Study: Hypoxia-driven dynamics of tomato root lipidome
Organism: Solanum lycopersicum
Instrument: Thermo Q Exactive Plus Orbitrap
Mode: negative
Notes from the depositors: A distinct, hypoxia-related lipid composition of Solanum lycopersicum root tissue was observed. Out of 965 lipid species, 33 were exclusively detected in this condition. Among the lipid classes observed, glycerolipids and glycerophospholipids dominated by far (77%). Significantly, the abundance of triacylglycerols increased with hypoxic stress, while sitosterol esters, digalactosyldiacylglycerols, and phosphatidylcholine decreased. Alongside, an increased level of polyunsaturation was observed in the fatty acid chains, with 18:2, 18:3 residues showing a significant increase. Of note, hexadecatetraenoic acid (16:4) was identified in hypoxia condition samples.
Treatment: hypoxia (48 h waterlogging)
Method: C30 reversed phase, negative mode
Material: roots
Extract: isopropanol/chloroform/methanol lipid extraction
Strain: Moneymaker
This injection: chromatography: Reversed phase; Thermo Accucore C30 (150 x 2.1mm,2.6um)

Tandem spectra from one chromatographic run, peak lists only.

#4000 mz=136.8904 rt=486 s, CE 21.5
93.0329;13 / 136.8904;100

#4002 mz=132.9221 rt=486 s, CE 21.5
100.9321;7 / 115.9193;100 / 116.9194;5 / 132.9221;20

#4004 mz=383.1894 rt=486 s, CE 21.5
110.0492;1 / 116.9274;5 / 124.8302;1 / 203.8144;1 / 383.1894;100

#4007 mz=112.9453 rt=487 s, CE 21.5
68.9942;100

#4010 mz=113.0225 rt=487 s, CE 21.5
68.9942;100

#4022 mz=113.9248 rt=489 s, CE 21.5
52.9610;2 / 68.9942;54 / 69.0664;39 / 69.0706;5 / 69.9975;46 / 97.9299;9 / 105.0056;2 / 113.9248;100

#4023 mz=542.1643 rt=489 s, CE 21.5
99.9243;88 / 143.1434;15 / 157.9842;14 / 161.8396;19 / 199.8499;79 / 200.8580;100 / 374.3544;17 / 383.1890;64

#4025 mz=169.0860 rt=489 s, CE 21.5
57.9311;6 / 71.0486;10 / 125.0957;100 / 169.0861;31

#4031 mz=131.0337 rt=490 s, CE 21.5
87.0437;21 / 99.9243;42 / 106.8513;7 / 113.9248;100

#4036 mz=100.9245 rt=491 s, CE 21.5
60.9699;1 / 100.9245;100

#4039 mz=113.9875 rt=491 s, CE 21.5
68.9942;100 / 69.9975;81 / 70.0946;3 / 97.9297;17 / 113.9874;16

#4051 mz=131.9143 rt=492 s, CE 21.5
99.9241;14 / 100.9320;7 / 115.9193;100

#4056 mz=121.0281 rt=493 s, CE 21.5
70.0179;2 / 70.0220;16 / 121.0280;100

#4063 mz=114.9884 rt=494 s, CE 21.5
58.0059;2 / 65.9151;2 / 68.9942;22 / 70.0126;17 / 70.0170;8 / 95.0508;2 / 97.9296;12 / 99.9242;100 / 114.9883;3

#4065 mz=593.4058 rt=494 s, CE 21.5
50.4314;34 / 71.1928;99 / 71.1966;100 / 105.5392;35 / 119.3947;35 / 120.7014;44 / 162.8699;46 / 172.8737;39 / 184.4956;40 / 275.1134;37

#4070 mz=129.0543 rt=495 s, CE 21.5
60.0253;61 / 67.8894;55 / 85.0281;81 / 99.9239;100 / 129.0541;84

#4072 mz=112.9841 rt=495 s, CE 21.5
68.9942;100 / 112.9842;11

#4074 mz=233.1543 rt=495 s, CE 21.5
53.1482;2 / 67.8626;1 / 71.1345;3 / 71.1385;5 / 92.8375;2 / 147.8478;2 / 233.1542;100

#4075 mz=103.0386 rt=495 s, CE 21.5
52.0459;13 / 57.0331;100 / 83.8947;15 / 100.9242;65 / 103.0386;41

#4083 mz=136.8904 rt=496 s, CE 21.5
68.9194;3 / 68.9755;31 / 68.9798;38 / 93.0329;7 / 93.0442;4 / 136.8904;100

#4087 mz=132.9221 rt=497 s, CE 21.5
100.9321;6 / 115.9193;100 / 116.9196;5 / 132.9221;20

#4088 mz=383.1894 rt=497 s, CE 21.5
111.9513;1 / 116.9268;4 / 152.9625;1 / 198.8684;1 / 236.0856;1 / 383.1893;100

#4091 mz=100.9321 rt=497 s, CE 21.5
53.8931;1 / 70.9238;1 / 70.9280;2 / 100.9321;100

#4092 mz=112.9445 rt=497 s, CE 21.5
68.9942;100

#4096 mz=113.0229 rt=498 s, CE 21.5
68.9942;100

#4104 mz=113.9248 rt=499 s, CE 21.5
51.9101;2 / 59.0485;2 / 68.9942;53 / 69.9975;49 / 97.9297;9 / 101.8535;2 / 113.9248;100

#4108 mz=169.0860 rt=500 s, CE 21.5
55.9840;6 / 59.0803;6 / 71.0485;10 / 125.0958;100 / 134.1239;6 / 136.8501;6 / 169.0863;32

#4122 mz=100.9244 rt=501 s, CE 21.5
99.9243;35 / 100.9245;34 / 100.9321;100 / 100.9620;1

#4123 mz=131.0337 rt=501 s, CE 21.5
52.9773;7 / 85.0640;8 / 87.0434;22 / 99.9243;49 / 113.9249;100 / 131.0334;11

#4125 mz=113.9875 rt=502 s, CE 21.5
68.9191;3 / 68.9942;100 / 69.9975;85 / 79.0133;3 / 97.9298;18 / 113.9874;21

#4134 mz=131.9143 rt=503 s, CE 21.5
70.8159;6 / 99.9243;11 / 100.9321;4 / 115.9193;100

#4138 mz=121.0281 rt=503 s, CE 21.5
70.7027;2 / 71.1908;4 / 71.1949;6 / 84.3524;2 / 94.0280;2 / 116.6841;2 / 121.0281;100

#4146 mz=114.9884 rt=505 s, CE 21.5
68.9942;24 / 70.0203;30 / 97.9296;9 / 99.9243;100 / 107.9488;2

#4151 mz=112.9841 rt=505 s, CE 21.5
68.9942;100 / 112.9841;10

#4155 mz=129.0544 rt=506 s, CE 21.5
57.9254;87 / 99.9245;100 / 129.0543;89

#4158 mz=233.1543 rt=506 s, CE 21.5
83.0487;3 / 188.9401;2 / 188.9593;2 / 233.1542;100

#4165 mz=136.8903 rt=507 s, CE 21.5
69.0739;27 / 69.0780;61 / 93.0331;16 / 93.0440;5 / 114.9868;4 / 124.9225;3 / 136.8904;100

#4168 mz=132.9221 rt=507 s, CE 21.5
100.9320;5 / 115.9193;100 / 116.9196;4 / 132.9221;22

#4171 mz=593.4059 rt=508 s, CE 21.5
61.0890;65 / 139.9570;64 / 159.9166;79 / 173.1551;70 / 331.7407;100 / 395.7587;72 / 422.6520;84

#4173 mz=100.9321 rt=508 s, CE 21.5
73.9785;1 / 100.9321;100
